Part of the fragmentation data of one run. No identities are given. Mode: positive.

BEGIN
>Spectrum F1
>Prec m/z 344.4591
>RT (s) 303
Mass  Rel. Int.
109.024  81.5
136.989  81.5
235.134  74.1
240.112  83.3
272.118  100.0
281.193  61.1
285.107  81.5
285.211  66.7
289.173  18.5
291.193  62.9
298.116  75.9
309.201  48.1
311.230  83.3
319.136  57.4
327.266  59.3
336.904  72.2
341.660  35.2
END

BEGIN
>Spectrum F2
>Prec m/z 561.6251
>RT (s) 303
Mass  Rel. Int.
125.096  42.6
162.126  42.6
182.809  41.8
227.124  58.2
231.121  43.4
245.136  48.4
251.163  48.4
348.173  48.4
355.204  38.5
373.219  100.0
397.224  43.4
399.200  40.2
401.208  67.2
440.246  47.5
495.259  39.4
543.321  57.4
559.302  45.1
559.958  44.3
END

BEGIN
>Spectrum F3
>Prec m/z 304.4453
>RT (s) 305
Mass  Rel. Int.
165.974  18.5
190.890  27.7
195.080  19.5
211.089  15.9
244.236  24.1
244.996  20.5
249.140  16.9
261.105  21.0
267.165  19.5
268.259  60.5
269.263  24.1
285.117  23.6
286.269  100.0
287.282  23.6
289.146  17.4
301.780  18.5
302.046  16.9
302.123  25.6
END

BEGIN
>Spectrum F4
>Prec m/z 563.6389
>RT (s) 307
Mass  Rel. Int.
149.097  32.6
190.074  36.2
231.130  36.2
249.148  30.4
255.222  32.6
279.148  34.1
305.211  42.8
309.117  37.7
362.239  30.4
389.991  40.6
423.226  34.1
461.296  31.9
465.249  33.4
465.322  30.4
501.037  32.6
547.296  36.2
548.214  37.7
561.339  100.0
END

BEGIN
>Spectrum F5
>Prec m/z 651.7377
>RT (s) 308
Mass  Rel. Int.
218.770  59.0
285.120  64.1
307.154  64.1
323.974  62.8
332.960  60.3
334.137  68.0
339.264  61.6
353.191  62.8
377.185  59.0
381.231  80.8
415.232  64.1
450.251  70.5
507.267  82.0
520.330  64.1
558.129  59.0
601.375  64.1
644.627  61.6
649.368  100.0
END

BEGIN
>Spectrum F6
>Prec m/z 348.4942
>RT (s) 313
Mass  Rel. Int.
97.065  96.4
153.054  78.6
164.036  75.0
174.974  82.1
187.136  58.9
196.031  67.8
200.128  100.0
207.141  91.0
209.044  82.1
217.021  91.0
233.066  64.3
247.130  75.0
255.231  76.8
294.095  80.3
305.679  89.3
307.184  94.6
312.300  85.7
318.207  73.2
END

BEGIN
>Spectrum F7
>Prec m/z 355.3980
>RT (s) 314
Mass  Rel. Int.
113.006  100.0
125.042  75.0
171.030  93.4
190.963  41.7
209.072  83.3
249.132  73.3
254.065  50.0
264.956  28.3
278.130  85.0
287.192  45.0
291.198  55.0
323.747  23.3
333.173  53.4
336.165  66.7
337.184  93.4
339.218  50.0
340.283  61.7
353.233  68.4
END

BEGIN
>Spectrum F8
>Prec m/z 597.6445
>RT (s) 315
Mass  Rel. Int.
126.054  21.6
155.138  25.0
180.099  25.0
279.189  21.6
289.181  21.6
375.262  25.0
379.235  23.6
419.222  22.6
421.216  25.0
427.236  22.6
485.334  22.6
539.746  23.6
546.265  25.0
580.324  22.1
594.677  28.9
595.264  22.1
595.304  24.5
595.345  100.0
END

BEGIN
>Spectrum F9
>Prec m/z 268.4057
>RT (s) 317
Mass  Rel. Int.
135.003  50.0
136.080  44.2
155.071  39.4
225.130  23.1
229.212  10.6
231.126  17.3
238.252  38.5
239.254  45.2
249.111  13.5
250.123  100.0
250.227  35.6
266.166  46.2
END

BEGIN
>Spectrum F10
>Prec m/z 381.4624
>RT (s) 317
Mass  Rel. Int.
131.083  42.3
170.097  46.4
175.074  54.6
186.983  44.3
193.119  44.3
207.135  45.4
219.001  43.3
249.114  45.4
317.204  60.8
328.692  54.6
335.214  44.3
338.153  43.3
359.176  51.5
363.264  42.3
379.169  41.2
379.212  100.0
379.241  50.5
379.274  45.4
END

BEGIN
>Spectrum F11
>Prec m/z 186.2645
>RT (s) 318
Mass  Rel. Int.
110.981  100.0
115.093  73.3
118.062  61.7
128.962  50.0
142.115  86.7
145.926  61.7
146.993  76.7
161.121  60.0
161.976  71.6
163.089  50.0
163.115  36.7
167.106  51.7
END

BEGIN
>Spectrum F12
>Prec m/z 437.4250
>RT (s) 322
Mass  Rel. Int.
133.100  54.2
135.123  47.0
179.102  73.5
227.061  50.6
234.920  54.2
240.970  68.7
241.136  53.0
257.174  53.0
350.340  51.8
364.085  100.0
372.148  72.3
391.312  60.2
402.235  50.6
403.237  54.2
407.191  50.6
415.179  45.8
431.163  67.5
435.237  57.8
END

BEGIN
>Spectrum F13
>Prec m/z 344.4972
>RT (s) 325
Mass  Rel. Int.
132.985  12.0
168.934  13.0
176.145  11.7
225.222  11.2
226.225  11.7
240.224  11.0
265.878  13.5
269.018  11.7
276.267  20.4
291.267  19.2
306.297  11.7
308.293  100.0
308.333  15.7
309.225  14.2
309.294  21.2
326.301  25.7
328.693  16.2
329.227  10.7
END

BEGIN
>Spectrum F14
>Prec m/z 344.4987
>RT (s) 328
Mass  Rel. Int.
109.096  29.7
123.116  32.7
136.071  27.9
217.186  27.9
218.125  37.6
225.221  49.1
232.999  26.7
278.282  60.6
279.290  32.7
283.204  26.7
304.213  38.8
308.193  30.9
308.294  100.0
308.324  31.5
310.110  29.1
314.153  33.9
325.199  27.3
325.224  27.9
END

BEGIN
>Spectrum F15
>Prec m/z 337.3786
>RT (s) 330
Mass  Rel. Int.
147.109  37.4
193.920  35.6
237.105  51.3
260.140  30.4
262.095  46.9
267.112  59.1
271.989  46.1
277.166  33.0
278.974  30.4
280.132  46.1
294.949  43.5
299.285  35.6
300.101  33.9
303.225  46.1
305.012  33.9
318.204  34.8
319.192  28.7
335.220  100.0
END

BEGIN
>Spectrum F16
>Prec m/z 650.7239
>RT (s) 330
Mass  Rel. Int.
129.097  71.4
135.006  71.4
185.133  82.5
199.163  73.0
227.126  74.6
291.152  74.6
405.221  77.8
410.126  87.3
413.251  74.6
414.206  81.0
465.248  71.4
473.733  82.5
477.321  81.0
485.257  73.0
529.270  76.2
538.274  82.5
580.575  100.0
621.085  93.7
END

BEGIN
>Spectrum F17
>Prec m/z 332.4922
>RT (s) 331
Mass  Rel. Int.
131.001  44.1
150.063  50.5
163.914  34.4
189.106  100.0
192.103  33.3
208.173  37.6
213.867  68.8
248.998  60.2
251.197  39.8
279.762  50.5
284.293  43.0
295.904  40.9
296.292  74.2
297.298  41.9
314.301  43.0
315.310  83.9
317.133  49.5
330.257  38.7
END

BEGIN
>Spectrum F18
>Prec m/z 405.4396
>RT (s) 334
Mass  Rel. Int.
95.055  87.5
171.134  73.2
213.925  75.0
221.076  73.2
236.141  71.4
245.150  75.0
275.119  66.1
286.047  85.7
312.135  100.0
330.795  64.3
337.096  60.7
338.109  80.4
339.110  96.4
348.907  66.1
360.067  58.9
371.230  92.9
372.722  73.2
403.248  80.4
END

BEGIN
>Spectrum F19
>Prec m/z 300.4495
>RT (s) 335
Mass  Rel. Int.
95.087  4.5
113.969  7.5
149.131  4.9
209.055  4.8
227.165  5.2
228.989  5.5
229.091  5.0
243.176  6.2
252.266  11.1
253.269  13.5
256.105  5.0
264.270  11.6
265.267  7.4
269.187  4.5
274.834  5.6
282.279  100.0
283.200  4.5
283.283  42.9
END

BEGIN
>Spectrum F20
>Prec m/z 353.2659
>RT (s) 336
Mass  Rel. Int.
121.104  33.6
135.000  30.4
151.078  38.4
207.172  31.2
209.121  31.2
218.098  34.4
221.050  39.2
247.239  28.0
251.131  29.6
261.216  34.4
311.123  52.0
313.162  45.6
318.207  32.0
319.184  36.8
331.298  31.2
334.242  30.4
335.185  32.0
351.212  100.0
END

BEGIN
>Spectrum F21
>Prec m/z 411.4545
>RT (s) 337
Mass  Rel. Int.
102.102  22.0
137.992  21.2
138.020  15.7
189.128  17.3
237.105  14.1
255.136  20.0
255.218  15.3
257.081  21.6
273.228  14.9
274.868  15.7
338.339  19.2
348.249  16.9
366.148  17.6
367.173  19.6
373.088  17.6
395.261  19.2
409.194  100.0
409.288  16.5
END

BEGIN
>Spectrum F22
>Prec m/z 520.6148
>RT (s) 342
Mass  Rel. Int.
110.975  36.2
124.996  35.5
133.100  37.0
155.109  37.7
184.072  97.1
199.166  100.0
264.245  47.1
268.969  36.2
290.219  34.8
294.178  47.8
355.179  43.5
359.218  37.0
363.231  55.1
427.216  49.3
475.675  50.0
489.311  37.7
505.329  38.4
517.266  35.5
END

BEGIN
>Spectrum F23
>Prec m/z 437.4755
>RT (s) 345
Mass  Rel. Int.
159.115  36.4
163.978  37.9
177.117  53.8
192.013  37.1
199.169  100.0
202.189  46.2
253.166  36.4
264.149  44.7
265.162  39.4
285.170  36.4
299.248  43.2
316.012  41.7
331.151  35.6
373.220  40.2
393.149  35.6
426.244  42.4
435.271  97.7
435.301  55.3
END

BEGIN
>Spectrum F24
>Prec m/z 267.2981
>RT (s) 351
Mass  Rel. Int.
97.099  82.7
99.075  84.6
117.072  94.3
118.034  55.8
119.083  65.4
127.142  21.2
141.088  80.8
177.969  94.3
187.978  71.2
206.063  67.3
209.116  78.9
229.194  61.5
231.138  26.9
234.198  61.5
265.134  100.0
END

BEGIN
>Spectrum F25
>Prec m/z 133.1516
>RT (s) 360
Mass  Rel. Int.
104.011  100.0
113.091  85.5
116.022  72.9
END

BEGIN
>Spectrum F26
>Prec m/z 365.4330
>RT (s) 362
Mass  Rel. Int.
181.095  64.9
193.149  84.2
194.099  84.2
208.087  31.6
233.230  54.4
233.288  73.7
237.262  52.6
291.342  82.5
320.381  75.4
323.187  100.0
327.369  42.1
340.839  89.5
345.390  75.4
347.392  57.9
359.345  45.6
363.337  19.3
363.409  43.9
363.447  66.7
END

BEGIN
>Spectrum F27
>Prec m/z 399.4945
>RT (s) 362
Mass  Rel. Int.
147.194  56.7
174.987  44.6
183.123  48.7
204.192  13.5
209.156  56.7
263.170  78.4
276.306  45.9
293.333  47.3
296.207  62.2
313.331  28.4
318.862  50.0
327.372  41.9
327.740  79.7
335.401  47.3
353.888  74.3
356.852  60.8
357.322  100.0
359.319  35.1
END

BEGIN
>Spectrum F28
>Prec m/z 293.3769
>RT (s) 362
Mass  Rel. Int.
93.054  48.2
118.052  58.9
119.075  82.1
153.127  100.0
163.198  73.2
179.233  87.5
209.096  80.4
225.218  55.4
226.172  8.9
233.187  83.9
238.210  58.9
241.193  57.1
275.248  78.6
282.226  21.4
291.298  60.7
END

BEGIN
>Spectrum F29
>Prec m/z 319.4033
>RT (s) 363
Mass  Rel. Int.
179.171  35.2
193.004  36.8
219.247  29.6
224.993  4.8
233.217  22.4
234.105  38.4
274.320  26.4
284.083  32.0
294.858  32.8
298.007  21.6
299.345  40.8
301.369  100.0
307.341  32.0
317.259  32.8
END

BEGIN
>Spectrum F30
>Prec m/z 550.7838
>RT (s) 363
Mass  Rel. Int.
123.124  82.4
167.152  77.2
221.268  75.4
231.233  75.4
252.299  73.7
259.206  75.4
267.262  84.2
280.302  84.2
291.345  66.7
293.240  70.2
347.346  100.0
371.349  71.9
448.241  87.7
457.381  68.4
541.073  73.7
543.590  86.0
548.077  82.4
548.591  68.4
END

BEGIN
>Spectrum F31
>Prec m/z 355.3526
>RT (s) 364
Mass  Rel. Int.
139.179  40.7
143.011  55.7
216.212  54.0
232.107  46.0
249.268  46.0
293.352  37.2
295.368  40.7
313.339  100.0
316.350  46.9
323.398  38.0
324.297  38.0
324.340  38.0
331.352  45.1
332.353  37.2
334.850  53.1
335.390  52.2
346.354  63.7
353.363  46.9
END

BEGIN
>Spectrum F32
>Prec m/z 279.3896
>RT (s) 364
Mass  Rel. Int.
91.101  84.8
105.124  100.0
153.172  74.6
165.206  67.8
185.867  50.8
185.932  98.3
187.240  47.5
191.116  79.6
195.235  61.0
197.181  64.4
203.127  69.5
205.263  81.3
209.257  50.8
256.752  39.0
261.197  39.0
277.262  52.5
277.316  78.0
277.349  64.4
END

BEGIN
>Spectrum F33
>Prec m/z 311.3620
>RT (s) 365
Mass  Rel. Int.
107.084  72.6
115.115  84.3
122.973  64.7
124.905  56.9
141.163  98.0
147.115  82.4
148.191  66.7
173.223  80.4
200.106  100.0
226.286  76.5
237.299  68.6
250.968  70.6
272.301  90.2
291.339  58.8
292.345  70.6
293.355  86.3
309.271  58.8
309.324  88.2
END

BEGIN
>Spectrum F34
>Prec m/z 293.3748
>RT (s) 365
Mass  Rel. Int.
149.096  83.6
151.169  54.5
160.210  74.6
218.195  96.3
235.173  56.4
235.289  60.0
249.281  85.4
251.097  72.7
265.097  83.6
270.098  67.2
270.285  100.0
275.258  67.2
276.180  65.5
288.910  9.1
290.104  63.6
291.301  47.3
291.329  72.7
END

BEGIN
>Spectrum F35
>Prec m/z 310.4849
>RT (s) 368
Mass  Rel. Int.
105.122  70.7
135.066  68.9
159.194  53.5
175.118  75.9
207.211  55.2
267.242  67.2
279.802  60.4
284.137  100.0
291.345  37.9
303.304  74.1
END

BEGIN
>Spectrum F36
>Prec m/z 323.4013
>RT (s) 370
Mass  Rel. Int.
118.985  86.8
148.091  56.6
167.185  67.9
176.147  86.8
185.904  58.5
205.236  77.3
206.255  100.0
211.163  37.7
211.210  32.1
243.112  90.5
243.296  52.8
277.245  86.8
277.325  13.2
279.766  34.0
280.802  50.9
287.202  79.2
300.748  90.5
321.298  66.0
END

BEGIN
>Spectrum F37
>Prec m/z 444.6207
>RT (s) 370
Mass  Rel. Int.
123.093  70.5
130.961  55.1
142.152  68.0
167.188  50.0
203.206  50.0
225.181  44.9
230.039  47.4
269.326  59.0
291.345  42.3
311.385  51.3
315.811  62.8
357.329  100.0
358.330  68.0
363.791  84.6
383.264  39.7
389.394  43.6
403.441  48.7
434.971  53.9
END

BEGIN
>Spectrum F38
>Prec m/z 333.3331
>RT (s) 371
Mass  Rel. Int.
143.104  9.1
256.881  100.0
275.345  65.4
275.933  61.8
281.719  30.9
288.180  16.4
314.348  40.0
317.369  61.8
326.086  27.3
330.102  61.8
330.753  63.6
331.355  40.0
331.392  74.6
331.677  60.0
END

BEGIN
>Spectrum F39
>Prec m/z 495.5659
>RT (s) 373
Mass  Rel. Int.
84.900  30.7
133.154  28.2
158.961  32.5
171.041  28.2
263.786  38.1
308.205  28.8
328.847  33.8
353.323  28.2
376.465  31.3
430.204  28.2
437.463  30.7
451.989  28.8
478.047  35.6
484.513  39.3
485.036  28.2
493.075  30.1
493.529  34.4
493.570  100.0
END

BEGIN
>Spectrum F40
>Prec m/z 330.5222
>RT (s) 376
Mass  Rel. Int.
119.149  78.3
120.142  100.0
132.175  73.3
134.131  65.0
135.073  71.7
137.082  71.7
194.034  81.7
217.193  46.7
228.238  81.7
231.155  58.3
251.239  58.3
261.198  58.3
287.318  60.0
289.318  41.7
290.321  66.7
311.225  61.7
311.780  68.3
313.339  80.0
END

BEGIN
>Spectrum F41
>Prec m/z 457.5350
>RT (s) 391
Mass  Rel. Int.
91.103  67.2
136.985  68.7
176.090  78.1
198.003  64.1
245.256  61.0
267.289  67.2
269.238  61.0
299.294  62.5
347.050  57.8
355.401  76.6
384.934  89.1
389.410  81.3
396.416  67.2
403.037  61.0
417.436  84.4
432.480  82.8
438.486  100.0
439.516  54.7
END

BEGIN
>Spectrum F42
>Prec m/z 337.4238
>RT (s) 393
Mass  Rel. Int.
129.138  72.2
137.135  100.0
173.185  59.1
183.036  36.1
191.205  54.1
197.193  44.3
197.229  65.6
252.173  65.6
255.308  65.6
256.311  90.2
269.274  91.8
272.316  82.0
291.311  41.0
291.338  62.3
296.727  86.9
311.754  21.3
334.890  50.8
335.401  63.9
END

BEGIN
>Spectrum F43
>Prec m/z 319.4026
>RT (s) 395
Mass  Rel. Int.
139.143  59.5
177.113  41.8
191.091  44.3
217.240  79.7
218.774  70.9
226.070  58.3
265.217  60.8
285.323  29.1
291.312  40.5
299.370  60.8
299.821  62.0
317.278  22.8
317.365  100.0
END

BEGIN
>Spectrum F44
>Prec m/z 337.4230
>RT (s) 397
Mass  Rel. Int.
160.188  61.3
171.083  72.6
193.142  19.4
214.231  85.4
220.229  46.8
231.263  90.3
232.882  16.1
241.138  53.2
245.223  69.3
258.981  24.2
279.199  22.6
319.225  43.5
335.342  50.0
335.371  56.4
335.398  100.0
END

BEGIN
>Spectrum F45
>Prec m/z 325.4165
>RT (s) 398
Mass  Rel. Int.
125.088  69.2
176.154  50.0
187.235  78.9
201.000  21.1
240.193  48.1
263.328  90.4
300.974  100.0
309.384  67.3
316.347  51.9
319.829  82.7
END

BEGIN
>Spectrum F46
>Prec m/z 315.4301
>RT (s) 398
Mass  Rel. Int.
106.889  47.9
121.160  64.6
131.065  93.8
149.131  91.7
157.194  60.4
173.163  75.0
187.014  75.0
202.111  54.2
222.224  50.0
227.068  100.0
231.980  20.8
234.025  93.8
236.935  60.4
267.329  60.4
276.071  43.7
289.312  83.3
313.367  64.6
END

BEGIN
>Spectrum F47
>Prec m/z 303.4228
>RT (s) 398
Mass  Rel. Int.
95.133  53.2
121.063  50.6
144.877  35.4
171.202  68.4
180.157  50.6
189.979  57.0
212.181  44.3
239.731  70.9
242.782  74.7
250.266  38.0
251.792  51.9
260.240  50.6
284.035  67.1
294.132  65.8
297.322  55.7
301.276  100.0
END

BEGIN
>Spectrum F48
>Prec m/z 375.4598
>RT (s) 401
Mass  Rel. Int.
105.008  66.7
212.169  56.1
223.147  65.2
236.215  78.8
255.264  60.6
259.296  74.3
287.043  53.0
293.220  53.0
298.296  89.4
309.138  65.2
313.344  90.9
333.217  57.6
340.805  54.6
352.881  100.0
356.374  90.9
360.265  78.8
373.412  69.7
373.458  65.2
END

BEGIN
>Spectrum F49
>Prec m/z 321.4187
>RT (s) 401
Mass  Rel. Int.
95.130  16.7
97.118  14.8
131.064  13.4
181.186  17.1
182.214  20.8
190.997  10.7
199.203  20.8
251.198  21.3
267.298  14.8
269.310  17.1
281.256  14.4
282.329  15.7
283.263  24.5
286.710  17.1
316.378  20.8
318.101  8.8
319.312  15.3
319.381  100.0
END

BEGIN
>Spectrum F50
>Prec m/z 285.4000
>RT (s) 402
Mass  Rel. Int.
96.134  59.7
131.067  84.2
139.181  63.1
153.138  87.7
175.048  77.2
212.102  64.9
222.253  100.0
231.258  59.7
231.758  75.4
243.104  100.0
249.302  52.6
268.171  61.4
283.239  82.5
END

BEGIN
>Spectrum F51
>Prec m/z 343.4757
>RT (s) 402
Mass  Rel. Int.
157.086  27.2
205.206  33.7
209.216  21.3
216.200  24.3
285.279  7.1
285.303  18.3
322.382  100.0
322.884  47.9
323.397  19.5
327.357  18.3
341.372  23.1
341.395  16.6
END

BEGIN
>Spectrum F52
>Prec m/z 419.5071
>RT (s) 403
Mass  Rel. Int.
82.091  63.8
92.859  100.0
149.132  62.1
201.247  67.2
235.157  62.1
250.246  94.9
261.181  74.1
265.272  75.9
268.298  82.7
279.294  70.7
283.048  65.5
283.299  87.9
292.321  74.1
302.359  81.0
326.245  70.7
357.389  84.5
400.444  82.7
413.946  79.3
END

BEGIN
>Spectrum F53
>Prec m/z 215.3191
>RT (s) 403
Mass  Rel. Int.
89.094  33.3
102.981  74.5
125.161  100.0
126.870  76.5
129.163  68.6
132.136  74.5
143.942  82.4
149.056  98.0
163.083  92.1
180.118  88.2
181.142  68.6
183.178  58.8
195.166  66.7
203.233  88.2
208.169  76.5
END

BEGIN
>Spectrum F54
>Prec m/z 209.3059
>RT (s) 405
Mass  Rel. Int.
103.103  67.3
126.048  100.0
164.949  46.9
166.186  93.9
END

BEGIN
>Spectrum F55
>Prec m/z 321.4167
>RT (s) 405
Mass  Rel. Int.
76.058  92.6
129.132  37.0
177.097  81.5
179.126  55.6
179.233  75.9
265.314  64.8
271.290  63.0
305.284  16.7
319.299  100.0
319.349  66.7
319.380  96.3
END

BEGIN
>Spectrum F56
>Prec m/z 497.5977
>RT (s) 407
Mass  Rel. Int.
153.165  75.4
182.984  83.6
184.176  80.4
223.219  70.5
243.273  75.4
262.251  63.9
270.198  63.9
281.315  75.4
288.294  65.6
303.289  63.9
329.253  67.2
345.420  63.9
425.267  65.6
479.521  82.0
483.560  72.1
490.196  100.0
494.511  90.1
495.594  68.9
END

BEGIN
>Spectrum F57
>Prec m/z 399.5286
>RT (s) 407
Mass  Rel. Int.
151.049  79.0
217.987  56.5
219.238  64.5
221.006  69.4
222.215  64.5
237.739  72.6
263.264  58.1
264.127  53.2
265.270  61.3
265.300  93.5
285.816  83.9
307.840  72.6
330.685  93.5
357.365  87.1
372.289  87.1
381.388  54.8
393.382  100.0
397.462  74.2
END

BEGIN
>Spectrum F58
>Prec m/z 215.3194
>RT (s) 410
Mass  Rel. Int.
78.935  64.3
99.100  55.7
103.124  67.2
105.137  44.3
113.957  68.6
116.106  67.2
117.150  61.4
118.150  52.9
131.067  62.9
140.184  64.3
155.090  78.6
159.106  75.7
164.171  81.5
182.195  58.6
193.099  55.7
194.157  30.0
199.229  61.4
213.200  100.0
END

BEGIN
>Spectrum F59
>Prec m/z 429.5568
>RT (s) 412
Mass  Rel. Int.
78.109  73.7
162.098  77.2
200.251  79.0
201.111  89.5
218.190  77.2
229.106  86.0
246.924  87.7
283.288  75.4
302.689  82.5
351.702  70.2
362.682  100.0
364.423  70.2
366.406  87.7
375.374  75.4
391.335  77.2
395.013  77.2
400.439  86.0
425.943  71.9
END

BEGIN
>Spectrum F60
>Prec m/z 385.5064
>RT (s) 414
Mass  Rel. Int.
143.006  51.9
144.179  58.5
166.097  59.7
169.186  55.8
240.066  57.1
277.341  70.1
303.848  62.3
324.084  61.0
337.904  49.3
342.417  57.1
343.403  71.4
356.088  39.0
358.307  68.8
365.386  50.6
375.264  51.9
383.373  100.0
383.381  66.2
383.397  93.5
END

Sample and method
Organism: Homo sapiens
Acquired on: maXis
Study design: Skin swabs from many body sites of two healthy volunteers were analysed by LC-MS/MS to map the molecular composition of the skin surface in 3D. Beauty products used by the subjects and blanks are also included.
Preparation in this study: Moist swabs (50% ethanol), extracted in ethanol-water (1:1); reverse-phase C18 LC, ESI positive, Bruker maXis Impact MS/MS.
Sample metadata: material: skin swab; method: electrospray ionization (positive), C18 reverse phase, maXis Impact; extract: ethanol-water (1:1); clinical group: healthy
Title: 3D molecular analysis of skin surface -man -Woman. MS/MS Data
